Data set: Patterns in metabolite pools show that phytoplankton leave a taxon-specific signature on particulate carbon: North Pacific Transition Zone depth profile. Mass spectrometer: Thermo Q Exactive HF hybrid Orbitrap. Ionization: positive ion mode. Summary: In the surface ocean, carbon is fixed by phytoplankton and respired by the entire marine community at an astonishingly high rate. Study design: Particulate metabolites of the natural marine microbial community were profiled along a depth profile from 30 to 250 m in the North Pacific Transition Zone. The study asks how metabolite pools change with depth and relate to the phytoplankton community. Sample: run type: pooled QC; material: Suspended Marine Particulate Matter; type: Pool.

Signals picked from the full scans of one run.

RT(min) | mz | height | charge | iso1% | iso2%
11.71 | 133.061 | 1.2e5 | - | - | -
11.71 | 259.031 | 1.1e5 | - | - | -
11.71 | 273.148 | 8.1e4 | - | - | -
11.71 | 242.223 | 3.3e4 | - | - | -
11.72 | 142.086 | 6.9e4 | - | - | -
11.74 | 115.095 | 3.7e4 | - | - | -
11.74 | 227.524 | 3.2e4 | - | - | -
11.75 | 149.082 | 7.4e4 | - | - | -
11.75 | 180.113 | 3.8e4 | - | - | -
11.75 | 153.066 | 3.4e4 | - | - | -
11.77 | 87.045 | 1.2e5 | - | - | -
11.77 | 216.123 | 7.1e4 | - | - | -
11.81 | 86.061 | 1.8e5 | - | - | -
11.83 | 181.048 | 3.3e4 | - | - | -
11.86 | 333.027 | 3.9e4 | - | - | -
11.86 | 397.972 | 3.8e4 | - | - | -
11.89 | 136.076 | 3.5e4 | - | - | -
11.92 | 180.999 | 5.3e4 | - | - | -
11.92 | 130.123 | 4.6e4 | - | - | -
11.94 | 106.050 | 1.5e5 | - | - | -
11.94 | 143.067 | 1.4e5 | - | - | -
11.94 | 182.024 | 5.2e4 | - | - | -
11.94 | 210.072 | 4.1e4 | - | - | -
11.94 | 107.061 | 3.8e4 | - | - | -
11.95 | 414.990 | 1.2e5 | - | - | -
11.95 | 241.155 | 8.8e4 | - | - | -
11.95 | 373.963 | 5.0e4 | - | - | -
11.95 | 333.082 | 3.6e4 | - | - | -
11.95 | 135.092 | 3.4e4 | - | - | -
11.95 | 195.121 | 3.4e4 | - | - | -
11.95 | 444.271 | 3.4e4 | - | - | -
11.95 | 196.145 | 3.2e4 | - | - | -
11.95 | 177.114 | 3.1e4 | - | - | -
11.95 | 142.123 | 3.1e4 | - | - | -
11.97 | 194.085 | 1.3e5 | - | - | -
11.97 | 113.091 | 7.2e4 | - | - | -
11.97 | 146.129 | 6.6e4 | - | - | -
11.97 | 167.007 | 6.0e4 | - | - | -
11.97 | 416.987 | 5.3e4 | - | - | -
11.97 | 145.061 | 4.5e4 | - | - | -
11.97 | 195.088 | 4.5e4 | - | - | -
11.97 | 370.234 | 4.2e4 | - | - | -
11.98 | 130.159 | 2.1e5 | - | - | -
11.98 | 114.103 | 2.0e5 | - | - | -
11.98 | 140.082 | 2.0e5 | - | - | -
11.98 | 213.123 | 1.8e5 | - | - | -
11.98 | 179.074 | 1.7e5 | - | - | -
11.98 | 120.973 | 1.6e5 | - | - | -
11.98 | 252.144 | 1.6e5 | - | - | -
11.98 | 122.072 | 1.5e5 | - | - | -
11.98 | 127.087 | 1.5e5 | - | - | -
11.98 | 231.134 | 1.5e5 | - | - | -
11.98 | 136.087 | 1.3e5 | - | - | -
11.98 | 155.082 | 1.3e5 | - | - | -
11.98 | 143.082 | 1.2e5 | - | - | -
11.98 | 146.118 | 1.2e5 | - | - | -
11.98 | 152.082 | 1.1e5 | - | - | -
11.98 | 225.207 | 1.1e5 | - | - | -
11.98 | 115.087 | 1.1e5 | - | - | -
11.98 | 142.098 | 1.1e5 | - | - | -
11.98 | 210.160 | 1.1e5 | - | - | -
11.98 | 139.087 | 1.0e5 | - | - | -
11.98 | 138.103 | 1.0e5 | - | - | -
11.98 | 154.098 | 9.9e4 | - | - | -
11.98 | 152.047 | 9.6e4 | - | - | -
11.98 | 151.098 | 9.2e4 | - | - | -
11.98 | 162.113 | 9.1e4 | - | - | -
11.98 | 167.093 | 8.9e4 | - | - | -
11.98 | 168.113 | 8.9e4 | - | - | -
11.98 | 126.078 | 8.3e4 | - | - | -
11.98 | 91.055 | 8.1e4 | - | - | -
11.98 | 213.094 | 7.6e4 | - | - | -
11.98 | 163.098 | 7.6e4 | - | - | -
11.98 | 145.097 | 7.4e4 | - | - | -
11.98 | 127.050 | 7.2e4 | - | - | -
11.98 | 207.124 | 7.0e4 | - | - | -
11.98 | 257.150 | 7.0e4 | - | - | -
11.98 | 153.077 | 6.6e4 | - | - | -
11.98 | 148.097 | 6.3e4 | - | - | -
11.98 | 127.062 | 6.2e4 | - | - | -
11.98 | 96.056 | 6.0e4 | - | - | -
11.98 | 191.093 | 5.7e4 | - | - | -
11.98 | 172.181 | 5.6e4 | - | - | -
11.98 | 228.069 | 5.5e4 | - | - | -
11.98 | 169.108 | 5.5e4 | - | - | -
11.98 | 85.040 | 5.5e4 | - | - | -
11.98 | 181.108 | 5.4e4 | - | - | -
11.98 | 101.108 | 5.2e4 | - | - | -
11.98 | 152.071 | 4.9e4 | - | - | -
11.98 | 203.103 | 4.9e4 | - | - | -
11.98 | 193.109 | 4.7e4 | - | - | -
11.98 | 140.118 | 4.6e4 | - | - | -
11.98 | 176.082 | 4.6e4 | - | - | -
11.98 | 153.102 | 4.6e4 | - | - | -
11.98 | 170.118 | 4.5e4 | - | - | -
11.98 | 136.062 | 4.4e4 | - | - | -
11.98 | 134.071 | 4.4e4 | - | - | -
11.98 | 116.082 | 4.3e4 | - | - | -
11.98 | 180.102 | 4.1e4 | - | - | -
11.98 | 130.134 | 4.0e4 | - | - | -
